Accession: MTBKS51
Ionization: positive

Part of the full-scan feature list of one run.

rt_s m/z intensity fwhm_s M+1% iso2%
737 335.286 7.6e1 12 - -
737 379.311 6.3e1 15 - -
737 141.002 3.8e1 14 - -
738 186.971 6.9e1 3 - -
738 149.958 4.8e1 17 - -
738 141.964 6.9e1 9 - -
739 184.992 8.3e1 12 - -
739 484.389 8.6e1 4 - -
740 454.380 6.6e1 12 - -
740 223.994 4.0e1 11 - -
740 380.340 4.2e1 3 - -
742 184.993 7.8e1 6 - -
742 498.408 5.2e1 4 - -
744 512.424 4.2e1 6 - -
746 484.391 7.3e1 4 - -
746 149.959 5.2e1 14 - -
746 498.400 4.7e1 7 - -
746 572.441 4.7e1 10 - -
747 279.164 5.0e1 7 - -
749 141.967 8.2e1 6 - -
749 141.001 3.9e1 19 - -
750 528.417 6.2e1 31 - -
751 279.169 4.4e1 5 - -
751 143.968 3.9e1 7 - -
751 139.993 8.4e1 89 - -
751 186.972 8.3e1 14 - -
752 184.991 8.3e1 23 - -
752 440.364 6.7e1 19 - -
752 556.444 4.9e1 9 - -
752 279.164 4.5e1 6 - -
755 182.973 6.7e1 8 - -
756 141.967 6.7e1 5 - -
757 468.396 4.5e1 4 - -
758 440.359 5.4e1 4 - -
758 279.166 4.9e1 13 29 -
759 572.444 4.2e1 19 - -
759 396.345 5.0e1 22 33 -
759 498.401 4.3e1 14 - -
760 512.417 5.9e1 35 - -
761 141.965 6.8e1 26 - -
761 410.360 4.5e1 3 - -
761 600.467 4.9e1 30 - -
764 143.967 4.6e1 13 - -
764 149.957 4.1e1 10 - -
764 149.028 1.3e2 27 14 -
764 468.393 6.4e1 6 - -
765 484.388 7.6e1 34 32 -
765 101.074 5.1e1 97 - -
765 205.093 4.6e1 21 - -
765 600.462 3.9e1 12 - -
766 182.972 7.2e1 5 - -
766 556.444 5.0e1 13 - -
766 223.994 5.0e1 21 - -
767 366.333 4.2e1 2 - -
768 141.970 8.6e1 6 - -
768 165.992 4.2e1 9 - -
768 335.283 3.9e1 7 - -
769 182.974 8.9e1 7 - -
769 380.336 3.8e1 4 - -
771 468.384 5.3e1 5 - -
771 454.380 5.3e1 23 31 -
772 498.406 3.9e1 4 - -
772 440.362 6.3e1 5 - -
774 186.976 6.7e1 7 - -
775 223.995 5.4e1 10 - -
776 512.406 4.8e1 4 - -
777 158.008 6.0e1 12 - -
777 440.366 6.0e1 4 - -
777 154.973 4.6e1 2 - -
778 182.972 9.0e1 16 - -
779 468.385 5.5e1 7 - -
779 512.422 4.8e1 4 - -
781 410.357 5.5e1 12 - -
783 440.364 6.1e1 2 - -
783 165.991 4.3e1 8 - -
784 186.978 7.0e1 4 - -
784 141.000 4.4e1 28 - -
784 115.970 4.3e1 120 - -
785 570.457 4.4e1 8 - -
785 572.448 4.1e1 16 - -
787 556.442 4.4e1 9 - -
788 396.349 6.0e1 10 - -
789 158.009 6.5e1 27 - -
790 154.982 6.4e1 5 - -
791 440.368 6.1e1 6 - -
791 454.388 4.7e1 3 - -
792 186.978 7.2e1 6 11 -
794 440.359 5.8e1 8 - -
794 528.415 5.6e1 8 - -
794 113.967 5.1e1 6 - -
794 158.967 6.6e1 12 - -
794 512.411 5.5e1 21 - -
795 149.959 4.7e1 39 - -
796 396.344 6.0e1 4 - -
796 184.991 1.1e2 32 - -
796 165.991 4.8e1 14 - -
797 614.483 4.8e1 8 - -
797 366.321 4.3e1 9 - -
797 498.399 4.2e1 6 - -
797 422.386 3.7e1 7 - -
799 482.404 3.8e1 7 - -
799 424.370 5.4e1 9 - -
800 158.971 6.2e1 3 - -
800 141.964 6.1e1 20 - -
801 366.328 4.1e1 4 - -
802 484.390 7.1e1 26 - -
802 422.377 4.5e1 4 - -
802 165.994 5.2e1 5 - -
804 158.968 6.4e1 27 - -
804 440.363 6.1e1 11 - -
807 512.409 4.6e1 9 - -
808 436.391 4.1e1 5 - -
808 186.980 8.6e1 14 - -
808 154.976 6.7e1 8 - -
808 366.326 4.5e1 12 - -
809 141.987 5.8e1 12 - -
810 526.427 5.4e1 29 - -
811 111.524 9.4e1 46 - -
811 702.529 4.9e1 4 - -
811 149.960 4.3e1 12 - -
811 639.286 5.0e1 5 - -
811 790.584 5.0e1 8 - -
811 335.280 4.2e1 7 - -
812 528.427 6.5e1 4 - -
813 438.396 6.7e1 7 - -
813 639.279 4.7e1 17 - -
813 454.377 4.6e1 13 42 -
814 454.384 5.5e1 8 - -
815 410.368 7.8e1 14 - -
815 482.429 5.9e1 5 - -
815 542.439 3.9e1 8 - -
816 448.393 3.9e1 6 - -
816 186.986 7.1e1 4 - -
816 158.010 4.1e1 8 - -
816 478.439 3.9e1 15 - -
816 834.609 3.8e1 14 - -
817 572.451 4.9e1 7 - -
818 480.457 3.9e1 8 - -
818 423.362 4.5e1 5 - -
819 396.352 5.5e1 20 - -
819 834.626 4.8e1 5 - -
821 438.394 7.7e1 5 - -
821 522.504 4.1e1 5 - -
822 141.965 6.8e1 12 - -
822 468.389 6.0e1 7 - -
822 508.475 3.8e1 3 - -
822 546.506 3.7e1 5 - -
823 410.370 7.7e1 9 - -
823 450.410 5.2e1 3 - -
823 562.530 4.1e1 10 - -
823 425.388 3.8e1 6 - -
824 424.389 7.4e1 5 - -
824 421.359 4.5e1 13 - -
824 466.436 3.9e1 6 - -
825 394.356 4.1e1 5 - -
825 411.366 3.8e1 8 - -
825 422.379 6.5e1 25 - -
825 482.406 6.3e1 7 - -
825 396.354 5.6e1 6 - -
826 434.380 4.6e1 14 - -
826 158.009 4.1e1 15 - -
827 747.564 5.0e1 22 - -
827 394.347 4.5e1 22 - -
828 526.440 6.9e1 4 - -
828 512.414 5.5e1 15 - -
828 427.390 4.9e1 7 - -
828 592.581 3.8e1 6 - -
828 182.972 1.3e2 5 - -
828 165.991 4.4e1 16 - -
829 542.431 4.4e1 5 - -
829 524.518 3.9e1 12 - -
829 448.397 4.9e1 4 - -
830 141.986 6.4e1 5 - -
830 141.962 4.7e1 3 - -
830 492.461 4.4e1 11 - -
830 410.367 7.5e1 6 - -
830 550.530 5.2e1 19 - -
830 510.493 4.0e1 4 - -
831 438.399 1.1e2 11 - -
831 424.388 1.0e2 10 - -
831 396.352 5.7e1 8 - -
831 422.372 5.6e1 4 - -
831 468.386 5.3e1 7 - -
832 658.510 1.2e2 16 - -
832 396.346 6.2e1 6 - -
832 564.552 4.7e1 5 - -
832 366.323 4.5e1 9 - -
832 451.413 4.1e1 7 - -
832 528.415 6.1e1 6 - -
832 534.499 4.9e1 12 - -
833 478.434 4.3e1 7 - -
833 526.440 9.2e1 5 - -
833 410.371 8.6e1 8 - -
833 141.965 4.1e1 6 - -
833 102.511 4.1e1 34 - -
834 422.377 6.6e1 5 - -
834 454.379 6.0e1 5 - -
834 504.447 3.7e1 5 - -
834 427.383 5.0e1 5 - -
834 791.591 4.2e1 8 - -
834 449.388 4.2e1 5 - -
835 506.469 4.5e1 4 - -
835 578.564 4.5e1 20 - -
835 439.410 4.3e1 6 - -
835 586.483 4.2e1 7 - -
835 482.410 1.1e2 5 - -
835 659.515 5.9e1 17 - -
835 576.536 3.8e1 8 - -
836 790.585 8.7e1 37 - -
836 464.427 6.4e1 9 - -
836 550.536 6.1e1 6 - -
836 462.409 5.9e1 11 - -
836 571.464 5.6e1 5 - -
836 396.346 5.6e1 5 - -
836 451.398 4.2e1 6 - -
837 546.495 4.2e1 6 - -
837 474.407 4.0e1 15 - -
837 182.973 1.2e2 4 - -
837 446.379 3.8e1 12 - -
838 615.488 6.9e1 23 - -
838 412.394 6.2e1 27 - -
838 522.504 5.6e1 14 - -
838 154.977 5.4e1 6 - -
838 566.550 5.0e1 6 - -
838 556.448 4.8e1 2 - -
838 460.399 4.0e1 16 - -
838 496.417 4.0e1 4 - -
839 746.561 9.8e1 36 - -
839 484.389 9.1e1 16 - -
839 141.989 8.0e1 25 - -
839 536.520 5.0e1 9 - -
839 562.533 4.9e1 6 - -
839 498.412 4.8e1 7 - -
839 424.391 9.9e1 4 - -
839 564.543 5.1e1 10 - -
839 524.521 3.9e1 3 - -
840 540.448 5.4e1 9 - -
840 527.434 5.1e1 12 - -
840 422.374 6.4e1 3 - -
840 394.349 4.9e1 6 - -
840 791.582 3.7e1 5 - -
841 438.405 1.3e2 6 - -
841 158.970 4.9e1 13 - -
841 463.414 4.0e1 10 - -
841 560.506 3.9e1 5 - -
841 702.535 1.2e2 50 56 -
841 606.589 4.2e1 9 - -
841 518.469 4.0e1 9 - -
842 466.429 8.1e1 5 - -
842 396.351 5.4e1 5 - -
842 452.411 1.2e2 5 - -
842 465.415 6.6e1 5 - -
842 101.074 6.4e1 70 - -
842 584.484 5.8e1 14 - -
842 453.423 4.7e1 3 - -
843 482.410 1.0e2 8 - -
843 484.395 8.5e1 5 - -
843 562.538 4.9e1 4 - -
843 490.439 4.4e1 11 - -
843 592.586 4.4e1 6 59 -
844 524.513 5.2e1 4 - -
844 165.991 4.5e1 27 - -
844 570.463 1.5e2 53 - -
844 552.548 6.1e1 22 - -
844 508.487 5.7e1 15 - -
844 141.991 5.4e1 4 - -
844 488.421 5.3e1 6 - -
844 542.435 5.1e1 5 - -
844 154.971 4.3e1 5 - -
845 614.487 1.5e2 27 - -
845 658.511 1.5e2 22 - -
845 702.543 1.1e2 7 - -
845 528.423 8.0e1 12 - -
845 141.965 5.3e1 10 - -
845 562.526 5.3e1 6 - -
845 398.374 4.2e1 4 - -
845 449.395 3.9e1 22 - -
845 834.606 4.1e1 7 - -
845 516.452 3.9e1 4 - -
845 618.594 3.8e1 5 - -
846 223.992 1.0e2 7 - -
846 566.563 5.3e1 8 - -
846 540.449 5.2e1 11 - -
846 672.522 4.1e1 13 - -
846 659.516 6.0e1 16 - -
846 662.237 4.9e1 4 - -
846 532.484 4.5e1 13 - -
846 158.974 4.3e1 4 - -
847 526.429 1.3e2 7 - -
847 186.986 7.9e1 9 - -
847 434.379 4.9e1 17 - -
847 580.573 4.6e1 10 - -
847 546.505 4.6e1 9 - -
847 618.576 3.9e1 3 - -
847 490.445 6.2e1 5 - -
847 396.355 5.4e1 5 - -
847 467.435 4.2e1 8 - -
848 422.380 6.5e1 10 - -
848 572.450 5.6e1 7 - -
848 454.444 5.0e1 5 - -
848 377.330 3.8e1 12 - -
848 482.412 1.2e2 8 - -
848 535.505 4.6e1 11 - -
848 437.395 4.3e1 16 - -
848 149.960 4.2e1 4 - -
848 420.367 3.7e1 6 - -
849 614.493 1.4e2 5 - -
849 542.451 5.1e1 5 - -
849 620.614 4.6e1 6 - -
849 441.434 3.8e1 5 - -
849 602.560 3.8e1 6 - -
849 452.418 1.5e2 17 47 -
849 492.446 6.6e1 6 - -
849 566.559 5.7e1 4 - -
849 584.485 4.9e1 3 51 -
849 474.410 4.6e1 10 - -
849 425.386 4.6e1 9 - -
849 537.512 4.4e1 5 - -
850 580.581 4.1e1 5 - -
850 284.923 4.1e1 6 - -
850 486.402 3.8e1 7 - -
850 421.364 4.8e1 12 - -
850 628.503 4.5e1 3 - -
851 487.389 4.9e1 4 - -
851 243.890 4.0e1 12 - -
851 440.423 7.8e1 4 - -
851 556.457 6.0e1 12 - -
851 678.255 4.4e1 13 - -
851 561.518 3.8e1 5 - -
852 510.502 6.4e1 13 - -
852 451.406 5.5e1 3 - -
852 335.284 4.5e1 11 - -
852 661.227 1.1e2 13 47 -
852 546.496 6.2e1 6 - -
852 414.410 4.9e1 16 - -
852 540.545 4.4e1 7 - -
852 703.531 4.3e1 5 - -
852 554.566 3.9e1 7 - -
853 528.428 9.2e1 8 - -
853 512.417 5.9e1 6 - -
853 542.454 5.5e1 4 - -
853 560.513 4.9e1 10 - -
853 154.975 4.4e1 6 - -
853 616.482 4.0e1 4 - -
853 284.916 3.7e1 11 - -
853 521.487 3.7e1 6 - -
854 508.492 6.3e1 5 - -
854 552.552 5.2e1 6 - -
854 434.376 4.9e1 8 - -
854 588.548 4.9e1 3 - -
854 536.513 7.0e1 15 - -
854 618.597 4.2e1 7 - -
855 474.413 6.1e1 7 - -
855 356.394 5.1e1 9 - -
855 584.473 4.9e1 5 - -
855 532.483 4.8e1 4 - -
855 614.488 1.5e2 16 - -
855 520.489 6.2e1 6 - -
855 608.602 4.6e1 13 - -
855 500.422 4.3e1 10 - -
856 658.506 1.3e2 6 - -
856 462.414 8.7e1 10 - -
856 412.398 5.9e1 7 41 -
856 527.442 5.7e1 11 - -
856 356.388 5.0e1 8 - -
856 467.435 4.9e1 7 - -
856 380.327 4.2e1 3 - -
856 544.489 4.0e1 12 - -
856 466.442 1.2e2 3 - -
856 440.429 8.5e1 3 - -
856 488.425 6.5e1 6 - -
856 540.554 5.0e1 7 - -
856 491.439 4.8e1 6 - -
856 456.455 4.1e1 6 - -
857 454.434 9.1e1 4 - -
857 422.375 7.3e1 14 - -
857 600.506 6.5e1 3 - -
857 428.424 6.4e1 12 - -
857 532.475 5.6e1 3 - -
857 594.588 4.7e1 5 - -
857 521.470 4.6e1 4 - -
857 463.407 4.2e1 13 - -
857 158.968 4.2e1 4 - -
857 551.526 4.1e1 9 - -
857 480.455 7.2e1 18 - -
857 479.438 5.6e1 9 - -
857 481.443 4.0e1 5 - -
858 546.495 6.4e1 5 - -
858 502.432 5.8e1 6 - -
858 592.577 5.7e1 12 - -
858 421.355 5.4e1 9 - -
858 149.958 4.5e1 12 - -
858 537.514 3.7e1 7 - -
858 438.401 1.8e2 28 - -
858 574.520 5.7e1 4 - -
858 477.423 5.4e1 8 - -
858 434.380 5.0e1 4 - -
858 427.414 4.2e1 7 - -
859 460.393 4.9e1 20 - -
859 377.327 4.7e1 11 - -
